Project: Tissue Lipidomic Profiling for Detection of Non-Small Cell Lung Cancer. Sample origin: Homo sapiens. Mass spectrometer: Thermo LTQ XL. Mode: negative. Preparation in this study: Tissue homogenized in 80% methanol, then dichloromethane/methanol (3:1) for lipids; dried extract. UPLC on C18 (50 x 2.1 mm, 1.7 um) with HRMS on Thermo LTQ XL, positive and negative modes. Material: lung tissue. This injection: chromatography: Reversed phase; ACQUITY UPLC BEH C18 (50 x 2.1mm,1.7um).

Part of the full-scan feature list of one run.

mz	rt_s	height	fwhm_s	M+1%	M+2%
131.0352	913	9.3e4	19	-	-
209.8492	915	9.5e4	52	-	-
437.0972	916	8.6e4	58	-	-
820.5260	916	8.1e4	12	-	-
817.0267	916	6.2e4	16	-	-
439.0749	917	1.7e5	26	-	-
681.3165	917	1.0e5	26	43	-
807.5197	917	8.0e4	13	122	-
154.9975	917	5.6e4	34	-	-
724.4856	918	1.3e5	9	67	-
607.2646	918	1.0e5	19	-	-
381.2317	918	5.4e4	28	-	-
111.0074	920	1.4e5	26	-	-
311.1689	920	9.4e4	42	-	-
135.0551	920	9.3e4	105	-	-
895.5434	920	7.7e4	35	-	-
1010.8171	920	7.5e4	9	63	-
307.0670	920	6.0e4	58	-	-
211.8495	920	5.4e4	49	-	-
145.0507	921	1.1e5	33	-	-
174.0115	921	8.1e4	26	-	-
143.0701	921	6.6e4	129	-	-
232.9311	921	6.2e4	28	-	-
129.0180	922	2.6e5	35	-	-
180.8586	922	2.1e5	55	-	-
212.8491	922	1.5e5	43	-	-
177.8590	922	1.4e5	51	-	-
176.8581	922	1.0e5	50	-	-
179.8593	922	9.4e4	38	-	-
353.2004	922	8.0e4	27	-	-
182.8558	922	7.8e4	30	-	-
208.8480	922	7.2e4	38	-	-
280.9969	922	5.5e4	69	-	-
174.8600	923	1.3e5	49	-	-
667.3012	923	8.1e4	41	-	-
816.5264	923	7.4e4	23	-	-
337.2057	923	6.4e4	48	-	-
136.8904	924	1.3e5	30	-	-
309.1743	924	1.1e5	34	-	-
156.8937	924	5.5e4	13	-	-
